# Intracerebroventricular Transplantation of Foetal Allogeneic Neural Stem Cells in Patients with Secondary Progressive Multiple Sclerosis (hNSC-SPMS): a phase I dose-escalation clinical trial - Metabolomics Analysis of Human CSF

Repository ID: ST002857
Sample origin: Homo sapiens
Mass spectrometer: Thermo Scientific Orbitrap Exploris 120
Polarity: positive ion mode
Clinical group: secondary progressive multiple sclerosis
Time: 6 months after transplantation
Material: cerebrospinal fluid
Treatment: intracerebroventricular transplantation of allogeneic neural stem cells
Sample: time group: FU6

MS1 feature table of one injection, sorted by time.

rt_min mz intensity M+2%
0.03 138.480 1.4e5 -
0.03 77.500 4.8e4 -
0.03 90.507 6.0e5 -
0.03 181.988 9.2e4 -
0.04 116.524 1.3e5 -
0.04 113.029 4.9e4 -
0.04 87.506 3.9e4 -
0.04 67.996 3.8e4 -
0.05 105.016 1.3e5 -
0.05 140.962 1.1e5 -
0.05 89.011 5.0e4 -
0.05 119.517 4.4e4 -
0.05 197.985 3.9e4 -
0.05 100.932 3.9e4 -
0.05 277.860 3.9e4 -
0.05 68.993 5.0e5 -
0.05 287.889 4.5e5 -
0.05 139.963 3.0e5 -
0.05 109.023 2.9e5 -
0.05 167.999 2.4e5 -
0.05 328.915 1.0e5 -
0.05 183.986 9.4e4 -
0.05 119.029 9.3e4 -
0.05 331.916 8.2e4 -
0.05 456.168 7.9e4 -
0.05 296.038 7.8e4 -
0.05 129.979 6.6e4 -
0.05 117.530 6.5e4 -
0.05 285.894 5.9e4 -
0.05 77.001 5.6e4 -
0.05 300.055 4.9e4 -
0.05 373.104 4.8e4 -
0.05 101.020 4.5e4 -
0.05 155.991 4.0e4 -
0.06 99.013 5.7e5 -
0.06 112.528 4.8e5 -
0.06 126.972 3.2e5 -
0.06 180.990 2.7e5 -
0.06 100.014 2.3e5 -
0.06 160.964 1.6e5 -
0.06 107.020 1.4e5 -
0.06 188.000 1.3e5 -
0.06 201.991 1.2e5 -
0.06 178.991 1.1e5 -
0.06 98.016 8.2e4 -
0.06 107.518 6.2e4 -
0.06 234.132 5.9e4 -
0.06 247.943 5.8e4 -
0.06 78.500 5.5e4 -
0.06 113.030 5.4e4 -
0.06 264.873 5.2e4 -
0.06 111.530 5.2e4 -
0.06 193.989 4.6e4 -
0.06 177.980 4.0e4 -
0.06 125.530 4.0e4 -
0.06 98.014 5.8e5 -
0.06 195.993 2.7e5 -
0.06 102.128 2.7e5 -
0.06 448.291 2.4e5 -
0.06 90.005 1.3e5 -
0.06 305.899 1.3e5 -
0.06 108.015 1.2e5 -
0.06 200.000 1.1e5 -
0.06 114.964 9.4e4 -
0.06 155.975 8.2e4 -
0.06 170.488 7.6e4 -
0.06 178.975 7.3e4 -
0.06 149.988 6.7e4 -
0.06 200.996 6.4e4 -
0.06 318.887 6.2e4 -
0.06 201.973 5.9e4 -
0.06 87.506 5.2e4 -
0.06 158.972 4.9e4 -
0.06 170.118 4.1e4 -
0.06 522.136 3.9e4 -
0.07 68.993 5.4e5 -
0.07 90.007 2.8e5 -
0.07 582.208 8.7e4 -
0.07 86.006 8.1e4 -
0.07 172.006 7.2e4 -
0.07 179.493 7.0e4 -
0.07 86.506 7.0e4 -
0.07 508.189 6.6e4 -
0.07 125.964 5.3e4 -
0.07 191.001 4.5e4 -
0.07 233.470 3.8e4 -
0.07 105.520 1.6e5 -
0.07 157.974 1.2e5 -
0.07 152.995 7.4e4 -
0.07 235.960 6.2e4 -
0.07 656.227 5.1e4 -
0.07 333.047 5.0e4 -
0.07 141.015 4.1e4 -
0.07 160.970 4.0e4 -
0.07 125.536 3.9e4 -
0.07 224.992 3.9e4 -
0.07 119.014 3.9e4 -
0.08 110.522 4.7e5 -
0.08 154.967 2.3e5 -
0.08 111.969 2.2e5 -
